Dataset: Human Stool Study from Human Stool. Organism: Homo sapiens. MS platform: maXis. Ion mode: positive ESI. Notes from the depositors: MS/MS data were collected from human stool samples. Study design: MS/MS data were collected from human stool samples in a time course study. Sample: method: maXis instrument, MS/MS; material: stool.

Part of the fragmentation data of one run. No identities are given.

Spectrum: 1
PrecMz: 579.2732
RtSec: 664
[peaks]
ion at 447.2290, 30; ion at 489.2748, 23; ion at 506.2396, 35; ion at 517.2699, 21; ion at 535.2823, 1000; ion at 536.2857, 380; ion at 537.2960, 283; ion at 538.2995, 89

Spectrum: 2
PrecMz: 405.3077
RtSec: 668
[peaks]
ion at 123.0825, 54; ion at 151.0789, 1000; ion at 152.0829, 158; ion at 165.0930, 23; ion at 169.0306, 25; ion at 175.1161, 23; ion at 177.0939, 51; ion at 191.1100, 135; ion at 192.1129, 26; ion at 205.1256, 74
ion at 387.2948, 25

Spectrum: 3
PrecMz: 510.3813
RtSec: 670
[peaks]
ion at 107.0884, 181; ion at 109.1037, 239; ion at 123.1194, 186; ion at 135.1193, 179; ion at 142.0309, 613; ion at 147.1212, 474; ion at 149.1349, 353; ion at 161.1367, 576; ion at 175.1520, 304; ion at 215.1840, 217
ion at 233.2299, 227; ion at 341.3109, 229; ion at 369.3581, 1000; ion at 370.3627, 393

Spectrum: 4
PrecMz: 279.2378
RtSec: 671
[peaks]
ion at 91.0561, 138; ion at 95.0886, 570; ion at 107.0897, 149; ion at 109.1051, 178; ion at 131.0872, 144; ion at 135.1208, 259; ion at 137.1359, 136; ion at 147.1201, 170; ion at 149.0262, 1000; ion at 150.0282, 182
ion at 167.0361, 168; ion at 173.1331, 149; ion at 187.1556, 159; ion at 279.2361, 236

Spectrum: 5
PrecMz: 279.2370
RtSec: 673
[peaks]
ion at 95.0876, 237; ion at 97.1274, 93; ion at 105.0731, 123; ion at 107.0880, 123; ion at 109.1006, 100; ion at 121.1049, 136; ion at 123.1205, 130; ion at 133.1024, 137; ion at 145.1006, 118; ion at 147.1212, 118
ion at 148.1245, 91; ion at 149.0268, 1000; ion at 149.0978, 99; ion at 150.0312, 174

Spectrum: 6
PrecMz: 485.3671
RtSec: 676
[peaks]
ion at 107.0928, 32; ion at 126.1314, 34; ion at 141.0720, 32; ion at 155.0106, 48; ion at 163.0763, 65; ion at 217.2002, 33; ion at 218.0535, 32; ion at 243.2144, 36; ion at 262.1577, 44; ion at 321.2843, 32
ion at 449.2700, 32; ion at 482.4002, 35; ion at 483.3543, 40; ion at 485.3694, 1000

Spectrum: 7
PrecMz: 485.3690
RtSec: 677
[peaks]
ion at 56.9106, 22; ion at 123.1191, 23; ion at 173.1460, 22; ion at 175.1120, 26; ion at 191.0686, 23; ion at 238.8878, 22; ion at 295.1689, 21; ion at 313.1909, 34; ion at 321.2805, 51; ion at 365.2859, 23
ion at 447.8840, 23; ion at 483.3530, 23; ion at 483.3929, 52; ion at 485.3677, 1000

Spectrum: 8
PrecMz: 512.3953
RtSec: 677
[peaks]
ion at 119.0886, 59; ion at 123.1165, 103; ion at 133.1035, 132; ion at 135.1203, 75; ion at 142.0296, 1000; ion at 143.0342, 101; ion at 147.1189, 84; ion at 149.1346, 161; ion at 175.1516, 101; ion at 201.1641, 65
ion at 203.1827, 56; ion at 341.3083, 102; ion at 369.3556, 196; ion at 370.3573, 65

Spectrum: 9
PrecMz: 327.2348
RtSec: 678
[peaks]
ion at 95.0889, 91; ion at 97.9904, 89; ion at 121.1054, 105; ion at 126.0578, 111; ion at 145.1031, 98; ion at 148.0929, 111; ion at 164.1825, 90; ion at 179.0079, 100; ion at 255.1213, 98; ion at 265.0392, 91
ion at 279.9146, 104; ion at 285.1852, 100; ion at 325.2173, 133; ion at 327.2330, 1000

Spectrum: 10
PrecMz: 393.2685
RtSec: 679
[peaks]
ion at 117.0030, 136; ion at 119.0935, 122; ion at 121.1041, 147; ion at 169.0208, 185; ion at 173.0837, 145; ion at 203.1853, 134; ion at 209.0813, 124; ion at 221.1529, 124; ion at 269.1538, 133; ion at 285.1776, 227
ion at 303.1932, 159; ion at 333.2392, 140; ion at 349.2100, 131; ion at 393.2701, 1000

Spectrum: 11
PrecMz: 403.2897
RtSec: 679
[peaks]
ion at 123.0844, 56; ion at 150.0709, 53; ion at 151.0784, 1000; ion at 152.0829, 87; ion at 163.1151, 44; ion at 175.1122, 61; ion at 177.0952, 90; ion at 189.0999, 59; ion at 191.1118, 180; ion at 267.1691, 65
ion at 268.1736, 46; ion at 285.1826, 71; ion at 303.1917, 61; ion at 403.2873, 130

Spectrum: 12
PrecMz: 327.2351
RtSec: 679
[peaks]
ion at 95.0885, 124; ion at 119.0913, 127; ion at 136.1276, 125; ion at 166.9887, 129; ion at 169.0009, 179; ion at 174.1351, 135; ion at 196.9996, 129; ion at 197.1419, 130; ion at 213.1594, 129; ion at 284.3121, 117
ion at 285.1812, 174; ion at 307.3106, 117; ion at 325.2191, 183; ion at 327.2359, 1000

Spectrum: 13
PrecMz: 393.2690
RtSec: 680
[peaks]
ion at 95.0864, 106; ion at 109.1045, 166; ion at 135.1268, 94; ion at 172.0611, 94; ion at 181.1259, 135; ion at 190.0890, 96; ion at 247.1614, 101; ion at 267.1719, 148; ion at 268.1030, 102; ion at 285.1749, 128
ion at 303.1884, 250; ion at 318.2098, 103; ion at 353.1866, 102; ion at 393.2680, 1000

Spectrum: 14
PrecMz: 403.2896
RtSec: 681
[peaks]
ion at 137.1398, 42; ion at 150.0696, 79; ion at 151.0782, 1000; ion at 152.0830, 82; ion at 161.1344, 43; ion at 177.0942, 59; ion at 191.1107, 166; ion at 205.1247, 113; ion at 219.1442, 42; ion at 267.1711, 65
ion at 285.1819, 71; ion at 327.2347, 51; ion at 401.2739, 108; ion at 403.2900, 351

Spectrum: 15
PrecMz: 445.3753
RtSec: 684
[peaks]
ion at 107.0884, 47; ion at 137.0980, 64; ion at 147.0452, 63; ion at 149.0991, 73; ion at 165.0574, 62; ion at 165.0950, 1000; ion at 166.0576, 51; ion at 166.0975, 129; ion at 177.0918, 73; ion at 189.1326, 56
ion at 203.1090, 128; ion at 293.2865, 65; ion at 427.3561, 66; ion at 443.3482, 54

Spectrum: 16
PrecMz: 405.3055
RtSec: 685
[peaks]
ion at 135.9313, 184; ion at 149.1375, 199; ion at 151.0800, 233; ion at 161.1028, 139; ion at 169.0280, 192; ion at 169.0836, 148; ion at 187.9984, 148; ion at 199.0051, 141; ion at 213.0491, 156; ion at 267.1623, 164
ion at 303.2005, 190; ion at 319.1576, 160; ion at 403.2893, 227; ion at 405.3052, 1000

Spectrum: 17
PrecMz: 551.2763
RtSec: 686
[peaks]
ion at 145.1064, 50; ion at 171.1201, 52; ion at 173.1359, 50; ion at 187.1463, 62; ion at 451.2531, 92; ion at 481.2669, 51; ion at 508.2612, 54; ion at 509.2617, 113; ion at 510.2677, 51; ion at 522.2299, 64
ion at 523.2814, 158; ion at 524.2858, 69; ion at 535.2888, 56; ion at 551.2766, 1000

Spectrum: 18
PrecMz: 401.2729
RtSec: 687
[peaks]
ion at 121.1051, 144; ion at 151.9862, 140; ion at 161.1373, 222; ion at 167.0939, 129; ion at 171.0821, 144; ion at 173.1379, 179; ion at 192.1831, 134; ion at 253.1916, 202; ion at 269.2336, 159; ion at 274.2635, 138
ion at 303.1919, 155; ion at 317.1917, 173; ion at 399.3213, 258; ion at 401.2729, 1000

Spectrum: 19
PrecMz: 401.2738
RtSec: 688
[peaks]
ion at 109.1033, 133; ion at 121.1033, 108; ion at 133.9302, 109; ion at 159.1206, 80; ion at 173.1386, 116; ion at 231.0302, 84; ion at 267.1631, 138; ion at 273.2406, 80; ion at 285.1750, 135; ion at 299.1488, 80
ion at 303.1910, 129; ion at 399.3127, 95; ion at 399.3216, 83; ion at 401.2749, 1000

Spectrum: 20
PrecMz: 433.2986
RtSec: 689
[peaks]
ion at 113.0056, 149; ion at 135.1186, 172; ion at 140.0697, 170; ion at 141.0359, 159; ion at 149.1333, 291; ion at 151.0793, 362; ion at 169.0330, 177; ion at 201.1293, 205; ion at 260.1465, 149; ion at 271.0926, 231
ion at 276.7213, 159; ion at 318.2109, 183; ion at 373.2379, 188; ion at 433.3044, 1000

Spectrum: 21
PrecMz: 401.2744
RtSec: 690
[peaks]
ion at 98.0641, 55; ion at 105.0745, 76; ion at 121.1019, 104; ion at 135.0460, 55; ion at 147.1198, 54; ion at 189.1676, 63; ion at 257.2309, 56; ion at 267.1688, 61; ion at 303.1894, 76; ion at 317.2143, 69
ion at 341.2570, 82; ion at 360.1603, 49; ion at 399.3176, 75; ion at 401.2721, 1000

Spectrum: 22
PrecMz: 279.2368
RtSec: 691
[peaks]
ion at 92.0608, 146; ion at 95.0890, 152; ion at 107.0877, 364; ion at 108.0916, 144; ion at 121.1029, 180; ion at 131.0861, 141; ion at 135.1190, 188; ion at 145.1054, 184; ion at 149.0267, 1000; ion at 159.1205, 145
ion at 173.1389, 233; ion at 177.1318, 150; ion at 222.1213, 167; ion at 252.1302, 201

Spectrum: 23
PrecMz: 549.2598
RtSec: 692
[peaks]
ion at 119.0911, 65; ion at 131.0881, 74; ion at 421.2477, 83; ion at 433.2118, 81; ion at 461.2046, 121; ion at 475.2193, 72; ion at 493.2693, 111; ion at 509.2740, 49; ion at 521.2631, 416; ion at 522.2662, 212
ion at 523.2751, 56; ion at 546.4980, 104; ion at 547.4969, 117; ion at 549.2588, 1000

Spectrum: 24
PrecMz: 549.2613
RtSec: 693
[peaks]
ion at 421.2448, 48; ion at 433.2073, 53; ion at 447.2252, 62; ion at 449.2345, 69; ion at 461.2020, 58; ion at 478.2490, 47; ion at 493.2696, 109; ion at 521.2644, 474; ion at 522.2710, 192; ion at 523.2776, 136
ion at 528.4912, 89; ion at 546.4994, 136; ion at 547.5066, 95; ion at 549.2596, 1000

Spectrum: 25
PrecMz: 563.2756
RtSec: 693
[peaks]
ion at 135.0807, 15; ion at 203.1493, 16; ion at 219.0914, 15; ion at 293.1829, 16; ion at 311.1896, 26; ion at 335.1595, 20; ion at 445.2444, 24; ion at 476.2142, 26; ion at 490.2496, 16; ion at 504.2623, 63
ion at 505.2693, 33; ion at 545.2781, 33; ion at 561.4193, 21; ion at 563.2757, 1000

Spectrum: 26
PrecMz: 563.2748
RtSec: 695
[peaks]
ion at 119.0902, 24; ion at 243.9096, 25; ion at 257.8560, 24; ion at 277.2130, 33; ion at 313.1982, 37; ion at 347.2201, 33; ion at 489.2376, 28; ion at 503.2620, 43; ion at 504.2613, 89; ion at 505.2690, 52
ion at 544.3082, 28; ion at 560.4150, 29; ion at 561.4173, 34; ion at 563.2754, 1000

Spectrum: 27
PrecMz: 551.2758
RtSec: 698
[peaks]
ion at 423.2625, 40; ion at 435.2273, 42; ion at 449.2356, 30; ion at 463.2221, 30; ion at 477.2376, 36; ion at 478.2458, 30; ion at 495.2842, 76; ion at 496.2872, 30; ion at 521.2621, 28; ion at 522.2691, 27
ion at 523.2798, 346; ion at 524.2828, 134; ion at 549.2588, 67; ion at 551.2761, 1000

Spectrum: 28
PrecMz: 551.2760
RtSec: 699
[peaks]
ion at 422.2501, 22; ion at 423.2630, 34; ion at 435.2256, 32; ion at 449.2406, 22; ion at 463.2231, 55; ion at 478.2424, 25; ion at 495.2830, 74; ion at 496.2878, 36; ion at 521.2674, 25; ion at 523.2794, 364
ion at 524.2845, 133; ion at 525.2858, 29; ion at 549.2564, 52; ion at 551.2762, 1000

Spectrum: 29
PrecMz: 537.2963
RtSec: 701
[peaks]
ion at 165.0943, 46; ion at 422.2535, 34; ion at 436.2672, 31; ion at 437.2785, 105; ion at 438.2807, 38; ion at 449.2381, 27; ion at 464.2601, 23; ion at 508.2557, 33; ion at 509.2990, 420; ion at 510.3011, 166
ion at 511.3034, 36; ion at 521.2634, 25; ion at 522.2704, 51; ion at 537.2958, 1000

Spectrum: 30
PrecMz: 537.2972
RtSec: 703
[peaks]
ion at 422.2546, 28; ion at 435.2600, 18; ion at 436.2701, 26; ion at 437.2781, 110; ion at 438.2806, 32; ion at 449.2422, 28; ion at 463.2565, 20; ion at 508.2557, 32; ion at 509.3010, 357; ion at 510.3034, 114
ion at 511.3068, 26; ion at 522.2715, 66; ion at 523.2737, 21; ion at 537.2971, 1000

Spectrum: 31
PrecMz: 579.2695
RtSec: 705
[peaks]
ion at 142.0789, 31; ion at 145.0940, 33; ion at 339.2897, 32; ion at 434.2136, 39; ion at 435.2092, 34; ion at 463.2530, 41; ion at 490.2785, 38; ion at 506.2426, 75; ion at 517.2645, 34; ion at 535.2802, 1000
ion at 536.2829, 370; ion at 536.3748, 37; ion at 537.2878, 215; ion at 538.2929, 41

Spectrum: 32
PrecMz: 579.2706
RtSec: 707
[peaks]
ion at 261.1191, 38; ion at 277.2133, 38; ion at 434.2133, 53; ion at 447.2353, 44; ion at 448.2247, 48; ion at 462.2474, 44; ion at 489.2729, 48; ion at 508.2548, 48; ion at 520.2553, 37; ion at 522.5499, 37
ion at 535.2798, 1000; ion at 536.2858, 453; ion at 537.2947, 595; ion at 538.2965, 137

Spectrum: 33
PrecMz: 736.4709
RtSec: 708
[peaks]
ion at 116.0191, 71; ion at 162.0239, 274; ion at 165.0944, 589; ion at 166.0966, 83; ion at 179.0528, 621; ion at 233.0642, 250; ion at 308.0976, 1000; ion at 309.0989, 215; ion at 310.0972, 78; ion at 351.2556, 91
ion at 377.2733, 141; ion at 379.2887, 220; ion at 405.3029, 281; ion at 406.3081, 94

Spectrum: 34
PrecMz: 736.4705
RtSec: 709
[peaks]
ion at 162.0249, 184; ion at 165.0944, 445; ion at 179.0518, 608; ion at 180.0537, 65; ion at 233.0640, 223; ion at 234.0629, 52; ion at 291.0704, 61; ion at 308.0963, 1000; ion at 309.0984, 141; ion at 310.0947, 79
ion at 377.2747, 96; ion at 379.2862, 217; ion at 405.3039, 133; ion at 406.3066, 71

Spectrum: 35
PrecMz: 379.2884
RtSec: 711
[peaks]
ion at 113.0601, 237; ion at 119.0900, 271; ion at 155.0166, 214; ion at 160.9938, 229; ion at 170.9941, 279; ion at 174.9957, 245; ion at 175.1453, 231; ion at 185.0088, 254; ion at 187.0271, 325; ion at 213.0195, 226
ion at 227.0555, 218; ion at 238.2489, 264; ion at 377.2736, 262; ion at 379.2891, 1000

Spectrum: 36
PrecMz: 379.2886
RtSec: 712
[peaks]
ion at 113.0630, 136; ion at 156.9819, 124; ion at 159.0133, 124; ion at 165.0024, 132; ion at 170.9959, 201; ion at 175.1464, 121; ion at 185.0150, 239; ion at 191.0006, 180; ion at 199.0036, 164; ion at 218.0287, 137
ion at 277.0933, 125; ion at 339.2440, 126; ion at 377.2781, 168; ion at 379.2877, 1000

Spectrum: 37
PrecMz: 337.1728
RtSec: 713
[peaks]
ion at 128.9864, 392; ion at 155.0012, 393; ion at 157.0181, 376; ion at 165.0242, 344; ion at 167.0071, 388; ion at 167.0392, 363; ion at 170.9978, 834; ion at 172.9945, 439; ion at 174.9918, 708; ion at 176.9924, 369
ion at 184.9890, 475; ion at 185.0146, 570; ion at 189.0088, 1000; ion at 199.0065, 540

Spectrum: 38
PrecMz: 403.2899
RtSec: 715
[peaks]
ion at 107.0891, 19; ion at 135.1168, 17; ion at 159.1202, 18; ion at 171.0063, 16; ion at 176.1311, 18; ion at 190.1296, 16; ion at 195.1452, 17; ion at 223.1014, 17; ion at 228.1864, 17; ion at 229.0339, 17
ion at 299.2360, 17; ion at 337.2205, 18; ion at 344.2708, 22; ion at 403.2885, 1000

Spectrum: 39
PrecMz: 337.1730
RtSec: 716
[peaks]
ion at 131.0022, 501; ion at 140.9877, 485; ion at 143.0016, 304; ion at 150.9845, 327; ion at 152.9987, 443; ion at 164.9991, 468; ion at 167.0405, 394; ion at 169.0200, 397; ion at 170.9978, 918; ion at 174.9924, 614
ion at 184.9916, 314; ion at 185.0130, 656; ion at 189.0087, 1000; ion at 239.0609, 379

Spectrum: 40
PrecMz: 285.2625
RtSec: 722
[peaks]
ion at 109.1057, 431; ion at 117.0765, 329; ion at 131.0871, 582; ion at 135.0817, 326; ion at 145.1076, 1000; ion at 157.1016, 365; ion at 159.1148, 474; ion at 161.1350, 444; ion at 163.1527, 365; ion at 165.1305, 454
ion at 173.1345, 355; ion at 229.1938, 362; ion at 269.2303, 401; ion at 285.2594, 615

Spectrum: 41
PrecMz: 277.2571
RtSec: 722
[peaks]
ion at 91.0564, 130; ion at 95.0527, 182; ion at 103.0546, 91; ion at 105.0729, 108; ion at 107.0899, 162; ion at 133.9761, 118; ion at 149.0260, 1000; ion at 149.1359, 97; ion at 151.1202, 100; ion at 173.1301, 95
ion at 179.1861, 111; ion at 227.1878, 106; ion at 232.1795, 94; ion at 257.2305, 130

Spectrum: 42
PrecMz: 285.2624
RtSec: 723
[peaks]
ion at 107.0883, 582; ion at 119.0863, 827; ion at 121.1047, 510; ion at 123.0828, 539; ion at 131.0886, 1000; ion at 133.1062, 582; ion at 135.0824, 827; ion at 135.1173, 505; ion at 136.1246, 596; ion at 147.0834, 534
ion at 151.1130, 586; ion at 161.1391, 524; ion at 175.1495, 515; ion at 269.2251, 856

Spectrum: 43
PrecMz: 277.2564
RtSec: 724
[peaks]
ion at 105.0743, 112; ion at 119.0868, 183; ion at 121.0340, 185; ion at 135.1197, 112; ion at 143.0922, 113; ion at 149.0272, 1000; ion at 151.1197, 232; ion at 156.0985, 115; ion at 159.1230, 143; ion at 161.1378, 133
ion at 167.0295, 112; ion at 261.1925, 113; ion at 275.2430, 117; ion at 275.2855, 155

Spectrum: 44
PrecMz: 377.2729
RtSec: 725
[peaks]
ion at 113.0628, 409; ion at 121.1046, 147; ion at 143.0038, 154; ion at 153.0215, 139; ion at 170.9998, 235; ion at 174.9930, 234; ion at 181.0492, 196; ion at 187.0113, 138; ion at 189.0078, 288; ion at 203.0223, 142
ion at 225.0445, 143; ion at 227.0520, 144; ion at 295.2710, 141; ion at 377.2715, 1000

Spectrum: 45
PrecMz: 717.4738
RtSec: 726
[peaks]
ion at 227.0597, 214; ion at 235.1035, 191; ion at 269.0406, 271; ion at 283.0502, 216; ion at 297.0695, 290; ion at 337.1759, 215; ion at 349.2092, 189; ion at 377.2777, 183; ion at 403.2874, 1000; ion at 404.2946, 368
ion at 437.2265, 864; ion at 438.2287, 270; ion at 439.2200, 246; ion at 696.6089, 191

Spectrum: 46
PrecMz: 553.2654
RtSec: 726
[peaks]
ion at 93.0627, 118; ion at 119.1063, 105; ion at 160.1158, 121; ion at 171.1236, 146; ion at 177.1141, 98; ion at 197.0291, 114; ion at 231.1672, 121; ion at 247.0987, 103; ion at 318.8979, 102; ion at 455.3726, 106
ion at 463.2548, 99; ion at 551.2732, 233; ion at 551.3437, 134; ion at 553.2646, 1000

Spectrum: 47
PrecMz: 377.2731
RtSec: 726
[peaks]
ion at 113.0615, 195; ion at 131.0013, 103; ion at 132.9977, 93; ion at 140.9852, 118; ion at 150.9829, 90; ion at 166.9986, 119; ion at 171.0050, 90; ion at 181.0574, 142; ion at 185.0151, 139; ion at 189.0088, 133
ion at 211.0285, 113; ion at 237.0570, 91; ion at 295.2700, 122; ion at 377.2712, 1000

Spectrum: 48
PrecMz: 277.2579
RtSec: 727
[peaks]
ion at 92.9611, 120; ion at 95.0498, 160; ion at 105.0730, 117; ion at 121.0279, 108; ion at 123.0872, 120; ion at 135.1204, 189; ion at 141.9010, 106; ion at 147.1209, 105; ion at 149.0254, 1000; ion at 151.0879, 132
ion at 157.0237, 139; ion at 165.1262, 151; ion at 181.1364, 120; ion at 220.2193, 135

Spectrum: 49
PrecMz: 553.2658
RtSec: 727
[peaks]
ion at 155.0114, 124; ion at 159.1255, 144; ion at 179.0717, 113; ion at 227.0560, 116; ion at 228.1476, 157; ion at 253.2008, 127; ion at 257.2432, 151; ion at 287.1541, 127; ion at 420.1968, 127; ion at 455.3617, 134
ion at 519.3911, 118; ion at 523.2739, 215; ion at 551.2777, 195; ion at 553.2651, 1000

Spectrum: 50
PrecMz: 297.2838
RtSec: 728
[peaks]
ion at 93.0717, 439; ion at 95.0883, 646; ion at 97.0682, 245; ion at 97.1051, 376; ion at 107.0905, 344; ion at 109.1043, 317; ion at 121.1044, 669; ion at 125.0833, 243; ion at 135.1192, 1000; ion at 136.1210, 268
ion at 149.1367, 629; ion at 163.1508, 637; ion at 247.2442, 351; ion at 265.2537, 342

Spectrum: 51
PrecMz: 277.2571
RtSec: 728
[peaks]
ion at 97.0704, 122; ion at 105.0719, 124; ion at 119.0893, 119; ion at 136.0907, 116; ion at 141.0215, 116; ion at 147.1181, 114; ion at 149.0256, 1000; ion at 149.0959, 190; ion at 149.1354, 135; ion at 150.0319, 269
ion at 153.1275, 121; ion at 170.0590, 138; ion at 178.9945, 116; ion at 261.0863, 114

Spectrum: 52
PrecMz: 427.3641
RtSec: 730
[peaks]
ion at 133.1055, 126; ion at 135.0811, 103; ion at 135.1182, 112; ion at 147.1302, 98; ion at 149.0976, 206; ion at 163.1151, 144; ion at 165.0936, 1000; ion at 177.0939, 162; ion at 187.1149, 155; ion at 191.1095, 120
ion at 205.1271, 174; ion at 206.1286, 166; ion at 219.1407, 172; ion at 427.3646, 111

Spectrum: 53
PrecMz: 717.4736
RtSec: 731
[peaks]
ion at 181.0556, 190; ion at 184.0746, 232; ion at 209.0503, 189; ion at 241.0403, 155; ion at 267.0966, 192; ion at 269.0354, 178; ion at 279.1329, 156; ion at 283.0488, 256; ion at 339.1195, 184; ion at 349.2070, 236
ion at 403.2876, 1000; ion at 437.2266, 479; ion at 438.2280, 232; ion at 439.2188, 262

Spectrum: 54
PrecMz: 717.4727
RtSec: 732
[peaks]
ion at 172.9792, 216; ion at 184.0737, 266; ion at 195.0734, 216; ion at 227.0226, 280; ion at 269.0333, 265; ion at 335.2626, 283; ion at 336.2633, 222; ion at 337.1794, 359; ion at 351.1631, 225; ion at 374.1992, 234
ion at 403.2887, 1000; ion at 404.2919, 207; ion at 437.2250, 482; ion at 438.2298, 214

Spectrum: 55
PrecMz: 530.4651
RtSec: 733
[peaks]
ion at 102.0946, 134; ion at 114.0967, 145; ion at 119.0870, 200; ion at 135.1106, 80; ion at 151.0777, 260; ion at 165.0945, 647; ion at 180.1181, 95; ion at 190.0534, 117; ion at 205.1273, 125; ion at 248.1468, 88
ion at 307.2185, 80; ion at 356.2152, 80; ion at 485.2133, 81; ion at 530.4652, 1000

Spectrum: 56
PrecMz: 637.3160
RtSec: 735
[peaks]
ion at 147.1195, 127; ion at 239.0519, 64; ion at 327.2327, 61; ion at 335.2624, 63; ion at 337.0302, 442; ion at 393.0927, 418; ion at 394.0968, 87; ion at 469.1263, 98; ion at 525.1888, 280; ion at 526.1923, 96
ion at 581.2543, 1000; ion at 582.2541, 420; ion at 583.2625, 105; ion at 637.3176, 428

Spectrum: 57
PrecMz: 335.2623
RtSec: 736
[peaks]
ion at 95.0521, 140; ion at 98.9853, 85; ion at 131.0929, 72; ion at 133.0643, 78; ion at 135.1152, 72; ion at 149.0234, 127; ion at 153.0242, 111; ion at 157.0089, 76; ion at 165.0187, 77; ion at 167.0085, 93
ion at 189.0082, 98; ion at 214.0452, 84; ion at 292.0491, 78; ion at 335.2618, 1000

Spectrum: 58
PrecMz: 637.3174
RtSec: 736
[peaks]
ion at 147.1203, 129; ion at 239.0521, 73; ion at 295.1136, 41; ion at 337.0303, 393; ion at 338.0343, 58; ion at 393.0937, 469; ion at 394.0946, 83; ion at 469.1289, 113; ion at 525.1896, 419; ion at 526.1943, 139
ion at 581.2539, 1000; ion at 582.2574, 439; ion at 583.2556, 73; ion at 637.3167, 337

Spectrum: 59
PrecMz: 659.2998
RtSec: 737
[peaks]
ion at 194.1999, 26; ion at 301.1462, 55; ion at 335.2630, 44; ion at 377.2740, 43; ion at 381.3047, 44; ion at 393.0940, 31; ion at 581.2578, 27; ion at 582.2618, 36; ion at 583.2570, 46; ion at 639.3324, 41
ion at 640.3248, 30; ion at 641.5390, 30; ion at 657.4530, 34; ion at 659.2974, 1000

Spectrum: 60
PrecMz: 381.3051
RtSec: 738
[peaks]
ion at 93.0743, 137; ion at 95.0516, 203; ion at 113.0188, 139; ion at 113.0656, 260; ion at 121.1026, 207; ion at 123.1204, 135; ion at 126.0959, 135; ion at 153.0270, 139; ion at 159.1161, 145; ion at 161.0370, 137
ion at 201.0064, 158; ion at 201.0314, 167; ion at 207.0626, 148; ion at 381.3017, 1000
